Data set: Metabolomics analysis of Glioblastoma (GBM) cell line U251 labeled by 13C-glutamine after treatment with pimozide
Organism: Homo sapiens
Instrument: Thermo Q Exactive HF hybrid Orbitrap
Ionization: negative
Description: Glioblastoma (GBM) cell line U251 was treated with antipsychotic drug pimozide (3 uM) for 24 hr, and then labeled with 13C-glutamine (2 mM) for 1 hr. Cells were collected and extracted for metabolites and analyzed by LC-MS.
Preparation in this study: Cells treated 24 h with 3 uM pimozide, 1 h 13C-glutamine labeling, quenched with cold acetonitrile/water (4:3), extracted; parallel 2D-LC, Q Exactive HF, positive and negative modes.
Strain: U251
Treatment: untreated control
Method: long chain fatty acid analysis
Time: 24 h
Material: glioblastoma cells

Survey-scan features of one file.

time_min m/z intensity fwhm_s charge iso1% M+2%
11.30 662.409 9.7e4 3 1 48 -
11.30 555.276 7.3e4 1 - - -
11.30 743.032 5.6e4 1 - - -
11.30 596.297 1.2e5 2 - - -
11.30 628.236 6.8e4 2 - - -
11.31 610.314 8.8e4 3 - - -
11.31 396.147 7.8e4 9 - - -
11.31 383.015 5.9e4 1 - - -
11.31 521.333 6.6e4 4 - - -
11.31 581.026 5.8e4 1 - - -
11.31 451.087 5.7e4 8 - - -
11.31 682.251 5.5e4 2 - - -
11.32 725.036 5.8e4 2 - - -
11.32 553.072 5.8e4 2 - - -
11.32 319.228 9.8e4 4 - - -
11.32 399.008 5.7e4 1 - - -
11.32 535.349 5.7e4 3 - - -
11.32 659.343 6.3e4 10 - - -
11.32 645.032 5.6e4 4 - - -
11.33 327.178 3.0e5 2 - - -
11.33 437.291 7.3e4 3 - - -
11.33 401.311 5.8e4 2 - - -
11.33 433.317 6.9e4 3 - - -
11.33 652.463 6.8e4 2 - - -
11.33 386.292 3.1e5 3 1 22 -
11.33 400.307 2.1e5 3 - - -
11.33 281.174 2.0e5 3 1 11 -
11.33 267.158 1.9e5 4 1 12 -
11.33 299.096 1.5e5 3 - - -
11.33 399.349 1.5e5 2 1 29 -
11.33 403.282 7.7e4 2 - - -
11.33 701.025 7.1e4 22 - - -
11.33 361.117 6.1e4 3 - - -
11.33 615.048 6.0e4 2 - - -
11.33 711.024 5.9e4 1 - - -
11.33 639.401 2.2e5 3 - - -
11.33 583.040 7.1e4 2 - - -
11.33 318.070 7.0e4 3 - - -
11.33 575.290 6.3e4 1 - - -
11.33 559.019 6.2e4 2 - - -
11.33 368.998 5.9e4 4 - - -
11.33 201.077 5.8e4 12 - - -
11.34 757.335 1.9e5 3 - - -
11.34 682.403 1.4e5 3 1 34 -
11.34 302.099 9.6e4 4 - - -
11.34 781.423 7.9e4 3 1 32 -
11.34 733.030 6.9e4 11 - - -
11.34 675.375 1.5e5 2 1 45 43
11.34 419.302 7.9e4 3 - - -
11.34 663.028 6.5e4 7 - - -
11.34 568.784 6.3e4 1 - - -
11.34 375.132 7.7e4 3 - - -
11.34 640.401 7.5e4 2 - - -
11.34 451.039 5.5e4 1 - - -
11.34 753.393 5.5e4 2 - - -
11.35 702.388 1.4e5 2 1 41 -
11.35 758.338 9.0e4 3 1 23 -
11.35 729.426 7.7e4 3 - - -
11.35 225.186 7.2e4 3 - - -
11.35 727.039 5.7e4 2 - - -
11.35 558.315 1.5e5 4 - - -
11.35 767.407 1.3e5 3 1 42 -
11.35 568.282 8.8e4 2 - - -
11.35 677.044 6.5e4 4 - - -
11.35 643.031 5.6e4 5 - - -
11.35 715.040 8.3e4 19 - - -
11.36 501.035 5.5e4 4 - - -
11.36 683.036 8.1e4 18 - - -
11.36 581.027 5.5e4 2 - - -
11.36 630.379 3.6e5 3 1 38 6
11.36 322.124 1.8e5 4 1 28 -
11.36 384.276 8.8e4 3 - - -
11.37 504.309 6.4e4 3 - - -
11.38 313.238 3.2e5 3 1 20 -
11.38 648.391 1.2e5 3 1 37 -
11.38 523.349 2.1e5 3 1 28 -
11.38 637.006 6.0e4 3 - - -
11.38 509.333 2.5e5 3 1 28 -
11.38 662.406 1.5e5 2 - - -
11.38 298.037 5.7e4 3 - - -
11.38 399.276 5.5e4 2 - - -
11.39 505.010 7.5e4 5 - - -
11.39 294.244 1.1e5 3 - - -
11.39 663.408 5.9e4 2 - - -
11.39 645.306 8.7e4 2 1 45 -
11.39 337.202 5.8e4 6 - - -
11.39 537.328 2.9e5 3 1 33 -
11.39 293.212 1.2e5 4 - - -
11.39 340.250 1.0e5 3 - - -
11.39 354.265 6.0e4 2 - - -
11.39 727.038 5.7e4 3 - - -
11.40 551.343 3.0e5 3 1 27 -
11.40 610.420 1.1e5 3 1 38 -
11.40 612.388 7.0e4 3 - - -
11.40 725.398 8.9e4 3 1 41 -
11.41 739.415 1.0e5 3 - - -
11.41 598.373 9.5e4 2 - - -
11.41 257.212 2.1e5 4 1 17 -
11.41 383.208 2.0e5 3 - - -
11.41 464.315 7.5e4 7 - - -
11.41 397.224 2.7e5 3 1 23 -
11.42 418.354 1.1e5 3 1 28 -
11.42 267.197 1.4e5 4 1 18 -
11.42 283.228 1.3e5 13 - - -
11.42 321.222 1.1e5 7 - - -
11.42 432.370 6.9e4 3 - - -
11.43 481.300 3.2e5 4 - - -
11.43 567.347 1.9e5 3 - - -
11.43 703.310 1.4e5 4 - - -
11.43 721.232 9.6e4 3 1 43 -
11.43 592.364 6.9e4 3 1 40 -
11.43 704.314 5.7e4 3 - - -
11.44 689.294 1.2e5 4 - - -
11.44 433.317 6.3e4 2 - - -
11.44 554.346 2.5e5 2 - - -
11.44 568.359 1.9e5 3 - - -
11.44 356.281 8.6e4 3 - - -
11.44 419.302 6.4e4 3 - - -
11.45 552.311 2.0e5 2 1 33 -
11.45 508.276 1.8e5 4 1 45 -
11.45 561.271 6.2e4 2 - - -
11.45 342.266 1.1e5 4 - - -
11.45 637.013 6.7e4 17 - - -
11.45 569.364 6.6e4 3 - - -
11.45 327.181 3.4e5 25 - - -
11.45 552.269 1.9e5 4 1 37 -
11.45 516.309 1.1e5 3 1 32 -
11.45 555.350 7.8e4 3 - - -
11.46 485.279 6.0e4 3 - - -
11.46 390.180 2.5e5 3 - - -
11.47 386.177 1.1e5 3 1 33 -
11.47 687.350 1.0e5 2 1 45 -
11.47 319.228 8.9e4 4 - - -
11.47 433.204 6.3e4 3 - - -
11.47 425.110 1.1e5 17 - - -
11.47 404.151 7.5e4 3 - - -
11.48 675.044 5.8e4 2 - - -
11.48 383.292 1.9e5 3 1 23 -
11.48 328.232 1.2e5 12 - - -
11.48 328.184 8.5e4 17 - - -
11.48 542.289 8.2e4 4 - - -
11.48 227.144 5.5e4 4 - - -
11.48 386.237 1.6e5 4 - - -
11.48 448.329 6.6e4 3 - - -
11.49 407.189 1.5e5 14 - - -
11.49 615.316 1.0e5 3 - - -
11.49 405.322 9.2e4 2 - - -
11.49 585.305 7.6e4 3 - - -
11.49 236.971 6.9e4 40 - - -
11.49 713.027 5.6e4 5 - - -
11.49 651.376 5.4e4 8 - - -
11.49 728.438 1.4e5 3 1 35 -
11.49 391.307 1.4e5 3 1 24 -
11.49 377.291 1.3e5 3 - - -
11.50 708.449 7.0e4 2 - - -
11.50 255.197 1.7e5 4 1 17 -
11.50 742.453 8.6e4 3 1 40 -
11.50 640.363 6.6e4 2 1 21 -
11.50 693.030 5.6e4 5 - - -
11.50 487.021 5.7e4 5 - - -
11.51 504.309 2.0e5 3 1 28 -
11.51 609.306 1.1e5 3 - - -
11.52 634.372 1.5e5 4 - - -
11.52 620.357 9.9e4 4 1 27 -
11.52 549.367 1.2e5 3 - - -
11.53 492.345 1.3e5 3 1 37 -
11.53 264.160 9.1e4 3 - - -
11.53 525.293 6.8e4 6 - - -
11.53 635.375 5.6e4 3 - - -
11.53 650.406 3.1e5 3 1 38 -
11.53 596.298 3.1e5 3 - - -
11.53 628.237 2.3e5 3 1 34 -
11.53 545.267 9.0e4 8 - - -
11.53 241.160 7.0e4 9 - - -
11.53 477.263 7.0e4 5 - - -
11.53 695.032 5.6e4 1 - - -
11.54 610.313 2.5e5 3 1 36 -
11.54 701.024 7.7e4 28 - - -
11.54 351.181 5.6e4 3 - - -
11.55 236.174 1.2e5 3 - - -
11.55 191.181 6.3e4 3 - - -
11.55 515.265 5.7e4 2 - - -
11.55 487.019 5.7e4 1 - - -
11.56 544.264 3.1e5 8 - - -
11.56 636.390 1.6e5 3 1 35 -
11.56 622.210 9.6e4 7 - - -
11.56 594.377 9.0e4 3 1 44 -
11.56 402.268 8.4e4 3 - - -
11.56 371.280 6.5e4 4 - - -
11.57 339.217 9.7e4 3 - - -
11.57 772.509 7.3e4 3 1 53 -
11.57 354.265 1.0e5 3 - - -
11.57 386.140 1.0e5 3 - - -
11.57 606.379 6.7e4 3 - - -
11.57 540.368 1.3e5 3 - - -
11.57 592.366 1.1e5 3 1 35 -
11.57 409.228 7.8e4 5 - - -
11.58 495.272 1.3e5 6 - - -
11.58 402.135 6.6e4 3 - - -
11.58 663.028 5.6e4 10 - - -
